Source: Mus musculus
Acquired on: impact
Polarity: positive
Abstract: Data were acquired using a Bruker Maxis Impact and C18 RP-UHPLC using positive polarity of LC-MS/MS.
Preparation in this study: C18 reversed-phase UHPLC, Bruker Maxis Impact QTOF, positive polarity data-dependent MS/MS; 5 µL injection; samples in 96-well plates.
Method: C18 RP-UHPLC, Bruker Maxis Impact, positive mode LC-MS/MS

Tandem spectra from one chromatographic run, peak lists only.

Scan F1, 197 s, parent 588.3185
MZ = np.array([102.058, 115.090, 166.091, 169.138, 197.134, 201.128, 226.125, 231.176, 254.122, 263.146, 326.180, 355.171, 431.179, 514.254, 516.270, 544.266, 562.278, 580.288])
RelativeIntensity = np.array([26.2, 25.8, 24.5, 93.9, 71.4, 24.1, 61.4, 27.9, 23.8, 100.0, 54.8, 60.2, 25.0, 51.9, 30.1, 79.5, 63.3, 42.7])

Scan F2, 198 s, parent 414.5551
MZ = np.array([70.068, 84.047, 86.099, 88.042, 102.058, 110.074, 120.084, 129.106, 136.043, 139.054, 176.122, 181.065, 197.133, 217.088, 226.125, 235.124, 244.137, 263.146])
RelativeIntensity = np.array([25.1, 34.9, 40.8, 20.5, 22.0, 99.3, 32.9, 88.2, 22.1, 24.7, 30.2, 38.7, 19.0, 42.1, 27.7, 20.5, 19.0, 100.0])

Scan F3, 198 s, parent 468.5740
MZ = np.array([70.068, 84.047, 86.099, 110.074, 120.084, 129.106, 136.079, 166.061, 176.123, 217.087, 226.125, 235.126, 251.157, 263.146, 264.149, 295.100, 323.096, 325.111])
RelativeIntensity = np.array([14.8, 16.8, 22.4, 82.5, 17.0, 46.7, 27.2, 20.9, 19.0, 21.8, 14.2, 14.8, 15.5, 100.0, 17.1, 79.1, 48.1, 23.5])

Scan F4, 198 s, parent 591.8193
MZ = np.array([86.100, 102.058, 115.090, 132.105, 226.125, 231.177, 258.152, 338.144, 355.171, 431.179, 449.190, 514.255, 516.269, 544.266, 545.269, 562.277, 563.278, 580.288])
RelativeIntensity = np.array([42.7, 39.5, 41.9, 42.6, 95.7, 45.7, 34.0, 32.5, 96.5, 36.4, 33.9, 73.4, 42.8, 100.0, 43.7, 90.0, 33.8, 60.8])

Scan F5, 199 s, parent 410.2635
MZ = np.array([70.068, 84.084, 86.099, 110.075, 120.084, 129.105, 136.079, 137.083, 230.155, 233.135, 249.166, 254.156, 256.172, 311.216, 325.231, 329.228, 353.227, 369.259])
RelativeIntensity = np.array([7.4, 9.0, 13.8, 10.2, 9.0, 43.1, 100.0, 8.8, 18.0, 9.3, 7.0, 14.2, 7.5, 8.6, 6.2, 19.6, 7.6, 7.1])

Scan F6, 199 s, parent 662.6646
MZ = np.array([84.047, 101.074, 102.058, 110.074, 129.069, 147.080, 195.081, 212.108, 229.162, 240.105, 245.083, 257.131, 258.116, 263.146, 264.149, 351.140, 368.166, 400.209])
RelativeIntensity = np.array([22.5, 17.5, 20.9, 20.1, 51.8, 19.2, 15.1, 29.3, 14.7, 62.0, 15.9, 14.5, 17.3, 100.0, 15.9, 18.0, 19.7, 17.0])

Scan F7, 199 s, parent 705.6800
MZ = np.array([84.047, 101.074, 102.058, 110.074, 129.069, 195.081, 213.093, 231.104, 240.104, 241.089, 245.083, 257.131, 259.100, 263.146, 264.149, 351.139, 369.151, 400.209])
RelativeIntensity = np.array([21.0, 26.9, 18.2, 19.4, 20.3, 18.1, 24.8, 44.3, 39.0, 31.7, 15.1, 15.4, 14.2, 100.0, 18.7, 17.8, 27.9, 21.1])

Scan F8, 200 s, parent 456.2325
MZ = np.array([70.068, 84.084, 104.056, 120.084, 129.106, 136.079, 140.074, 167.086, 185.097, 217.139, 226.161, 227.164, 233.102, 245.135, 293.158, 310.184, 407.240, 408.243])
RelativeIntensity = np.array([12.9, 11.4, 10.0, 14.1, 100.0, 15.8, 10.0, 86.8, 74.5, 43.1, 69.2, 9.7, 41.3, 17.1, 9.6, 41.7, 53.0, 13.8])

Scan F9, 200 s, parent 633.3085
MZ = np.array([86.099, 120.084, 129.105, 136.080, 153.070, 157.137, 159.063, 170.097, 185.133, 216.140, 218.101, 228.140, 229.070, 246.097, 258.099, 263.146, 283.083, 317.136])
RelativeIntensity = np.array([26.8, 25.0, 43.2, 21.7, 30.1, 38.0, 22.3, 100.0, 22.7, 17.2, 78.9, 16.4, 16.1, 60.6, 16.6, 24.8, 19.7, 41.4])

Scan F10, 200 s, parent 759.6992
MZ = np.array([101.074, 110.074, 129.106, 240.104, 263.146, 264.150, 309.117, 339.127, 349.112, 367.121, 382.195, 400.206, 731.347, 731.685, 732.020, 741.353, 741.688, 742.019])
RelativeIntensity = np.array([17.6, 15.4, 13.0, 14.2, 100.0, 18.5, 14.6, 15.6, 24.8, 14.7, 12.6, 18.0, 19.1, 17.3, 14.0, 24.0, 30.5, 18.6])

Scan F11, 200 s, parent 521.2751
MZ = np.array([133.064, 141.070, 158.097, 171.117, 181.101, 183.154, 186.092, 199.113, 211.149, 215.144, 226.125, 246.151, 268.138, 285.164, 294.189, 312.200, 444.258, 492.294])
RelativeIntensity = np.array([51.3, 26.3, 100.0, 26.2, 30.0, 56.0, 95.8, 31.2, 50.8, 17.9, 29.8, 18.7, 16.3, 53.5, 28.6, 70.9, 30.5, 14.9])

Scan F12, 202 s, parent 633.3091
MZ = np.array([86.100, 104.056, 110.074, 120.084, 129.106, 153.070, 157.138, 159.063, 170.097, 185.133, 218.102, 226.125, 228.139, 246.098, 266.132, 283.081, 317.137, 436.242])
RelativeIntensity = np.array([36.7, 27.6, 31.4, 32.4, 51.9, 35.8, 50.0, 28.9, 100.0, 28.1, 99.4, 31.5, 22.0, 65.8, 31.0, 22.9, 37.3, 70.6])

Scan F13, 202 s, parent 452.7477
MZ = np.array([84.084, 86.100, 116.074, 120.085, 129.105, 136.079, 159.097, 180.108, 183.118, 187.149, 188.152, 215.143, 217.046, 217.088, 226.126, 227.109, 256.150, 284.147])
RelativeIntensity = np.array([24.1, 44.2, 63.6, 31.8, 55.2, 31.6, 24.4, 41.8, 21.1, 100.0, 22.1, 27.5, 26.9, 33.1, 21.7, 28.9, 48.6, 45.6])

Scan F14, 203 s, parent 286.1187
MZ = np.array([107.089, 117.073, 123.047, 124.055, 127.025, 135.084, 139.025, 141.004, 149.063, 151.062, 155.020, 163.080, 164.087, 165.091, 169.072, 179.057, 197.068, 198.071])
RelativeIntensity = np.array([5.0, 4.2, 9.8, 4.6, 3.2, 32.1, 3.2, 7.4, 11.1, 8.7, 9.1, 100.0, 88.3, 9.0, 5.1, 6.2, 50.3, 4.4])

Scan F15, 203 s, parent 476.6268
MZ = np.array([86.099, 120.084, 129.105, 157.138, 166.091, 185.134, 213.093, 216.103, 226.088, 226.125, 228.140, 230.120, 231.120, 244.099, 276.141, 299.180, 357.187, 428.226])
RelativeIntensity = np.array([65.9, 82.0, 28.4, 100.0, 44.0, 47.3, 27.4, 50.1, 29.2, 34.5, 24.5, 67.7, 21.2, 71.9, 20.5, 38.3, 30.4, 26.8])

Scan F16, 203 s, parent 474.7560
MZ = np.array([86.099, 120.084, 129.106, 157.138, 166.090, 185.133, 213.093, 216.103, 226.088, 226.125, 228.140, 230.120, 231.120, 244.100, 277.126, 299.180, 357.187, 428.226])
RelativeIntensity = np.array([60.4, 70.8, 27.5, 100.0, 39.3, 48.9, 25.8, 44.2, 29.4, 32.6, 23.0, 61.2, 19.1, 73.5, 19.1, 39.4, 26.0, 24.1])

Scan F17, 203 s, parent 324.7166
MZ = np.array([84.084, 86.099, 110.075, 120.085, 129.106, 130.069, 138.095, 144.105, 161.133, 172.080, 175.091, 183.118, 189.106, 200.076, 217.103, 234.130, 235.132, 274.220])
RelativeIntensity = np.array([24.2, 41.5, 11.2, 100.0, 9.0, 28.6, 8.4, 60.7, 36.9, 14.8, 35.1, 10.4, 12.8, 9.7, 29.0, 62.1, 10.1, 12.1])

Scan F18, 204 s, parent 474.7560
MZ = np.array([86.099, 120.084, 129.105, 157.138, 166.091, 185.133, 213.093, 216.104, 226.087, 226.124, 228.140, 230.119, 231.119, 244.100, 277.127, 299.179, 357.187, 428.227])
RelativeIntensity = np.array([60.3, 73.8, 23.3, 100.0, 32.1, 39.9, 19.5, 42.6, 26.6, 26.5, 24.7, 47.4, 19.0, 59.9, 19.2, 37.6, 20.8, 23.0])

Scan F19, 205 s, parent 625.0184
MZ = np.array([86.100, 129.106, 136.079, 175.124, 212.109, 226.125, 339.212, 391.245, 401.699, 415.984, 468.259, 476.006, 478.001, 540.021, 558.032, 591.289, 622.045, 623.048])
RelativeIntensity = np.array([2.0, 3.0, 2.1, 2.0, 2.3, 5.7, 3.1, 2.0, 4.8, 2.0, 4.8, 2.5, 4.9, 11.4, 4.4, 2.9, 100.0, 17.8])

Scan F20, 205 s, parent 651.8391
MZ = np.array([110.074, 150.095, 216.129, 217.138, 234.140, 245.135, 270.127, 313.163, 337.232, 341.159, 343.174, 361.187, 365.228, 427.266, 502.292, 609.816, 634.347, 635.352])
RelativeIntensity = np.array([35.6, 29.2, 71.0, 34.2, 31.3, 23.1, 76.3, 82.4, 28.8, 33.4, 55.1, 45.1, 24.2, 81.0, 22.7, 23.7, 100.0, 37.1])

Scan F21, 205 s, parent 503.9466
MZ = np.array([70.068, 120.084, 129.105, 143.122, 186.129, 199.113, 216.129, 217.139, 221.134, 227.109, 245.135, 249.130, 258.153, 269.157, 279.141, 297.154, 315.168, 461.285])
RelativeIntensity = np.array([24.4, 99.1, 100.0, 24.6, 50.8, 47.3, 40.5, 91.2, 28.3, 75.0, 32.0, 51.1, 27.3, 32.6, 33.1, 40.8, 25.3, 35.7])

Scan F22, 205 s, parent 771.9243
MZ = np.array([157.101, 173.097, 185.097, 189.128, 228.141, 329.192, 411.201, 419.730, 433.254, 437.251, 483.762, 484.262, 524.286, 533.297, 533.800, 583.822, 584.323, 739.382])
RelativeIntensity = np.array([100.0, 54.0, 77.6, 76.6, 38.5, 41.7, 50.7, 46.2, 50.1, 41.4, 63.1, 42.4, 42.6, 62.6, 45.4, 64.0, 55.0, 48.7])

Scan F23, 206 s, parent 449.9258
MZ = np.array([70.068, 72.083, 84.083, 120.083, 129.105, 130.089, 141.105, 143.121, 171.116, 186.128, 199.112, 217.138, 218.142, 227.107, 245.134, 258.151, 276.162, 326.178])
RelativeIntensity = np.array([27.1, 20.2, 19.8, 91.0, 94.5, 14.0, 14.6, 37.4, 14.4, 43.8, 58.8, 100.0, 15.6, 94.3, 37.2, 26.7, 18.8, 27.9])

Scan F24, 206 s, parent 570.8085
MZ = np.array([110.074, 120.083, 136.079, 155.085, 183.153, 217.138, 218.141, 235.149, 245.134, 263.145, 270.126, 317.676, 337.231, 365.227, 474.293, 480.267, 502.288, 537.290])
RelativeIntensity = np.array([26.0, 12.8, 100.0, 24.2, 12.8, 83.5, 14.5, 49.7, 30.4, 14.4, 68.4, 22.6, 29.1, 16.7, 14.0, 13.4, 23.2, 23.4])

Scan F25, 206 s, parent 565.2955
MZ = np.array([70.067, 86.099, 110.074, 129.105, 136.078, 147.116, 155.085, 197.133, 198.129, 217.138, 226.124, 270.125, 325.195, 337.231, 339.210, 365.196, 438.280, 468.256])
RelativeIntensity = np.array([37.4, 30.9, 68.1, 35.3, 83.2, 32.0, 31.2, 37.1, 23.4, 57.7, 100.0, 52.3, 34.9, 25.5, 54.0, 23.1, 32.5, 72.2])

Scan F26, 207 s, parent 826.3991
MZ = np.array([120.083, 165.106, 216.103, 217.087, 233.155, 240.104, 259.113, 263.145, 276.140, 329.189, 347.200, 400.208, 426.246, 658.393, 659.394, 797.917, 824.469, 826.397])
RelativeIntensity = np.array([100.0, 79.4, 36.4, 18.6, 23.0, 18.1, 23.7, 80.0, 71.3, 32.8, 21.6, 21.7, 19.6, 58.1, 17.7, 22.4, 20.3, 44.9])

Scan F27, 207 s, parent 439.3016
MZ = np.array([70.068, 86.099, 116.073, 120.084, 126.056, 129.104, 183.153, 184.156, 186.092, 211.149, 212.151, 226.123, 229.160, 299.177, 324.235, 326.215, 355.169, 439.300])
RelativeIntensity = np.array([14.7, 21.0, 18.4, 6.9, 4.8, 6.2, 100.0, 12.6, 9.1, 76.4, 10.8, 11.5, 29.4, 9.5, 7.2, 11.7, 6.9, 5.1])

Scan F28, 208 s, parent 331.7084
MZ = np.array([86.099, 110.027, 112.089, 113.110, 115.089, 120.083, 141.104, 155.120, 166.089, 175.121, 183.115, 183.141, 200.142, 253.170, 263.142, 288.207, 305.166, 322.193])
RelativeIntensity = np.array([57.5, 25.4, 28.2, 40.9, 20.4, 57.9, 73.5, 38.2, 34.2, 68.4, 20.3, 22.8, 25.9, 50.6, 24.2, 100.0, 64.7, 80.1])

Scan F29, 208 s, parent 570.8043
MZ = np.array([110.073, 120.083, 136.078, 155.084, 183.152, 217.137, 235.147, 245.131, 252.138, 263.142, 270.124, 317.673, 337.229, 365.225, 474.289, 480.262, 502.285, 537.286])
RelativeIntensity = np.array([27.1, 14.6, 100.0, 23.6, 13.2, 75.3, 47.9, 24.6, 12.5, 13.5, 67.1, 20.7, 23.7, 16.2, 13.0, 14.0, 21.6, 20.6])

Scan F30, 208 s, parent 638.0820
MZ = np.array([70.067, 86.098, 110.073, 129.104, 136.078, 147.115, 197.132, 215.142, 226.122, 243.138, 263.144, 292.170, 339.208, 365.190, 391.241, 468.250, 493.561, 616.354])
RelativeIntensity = np.array([28.6, 39.7, 39.0, 76.2, 49.1, 27.4, 29.0, 31.7, 100.0, 45.2, 94.5, 41.8, 47.3, 32.1, 46.4, 53.5, 25.3, 28.3])
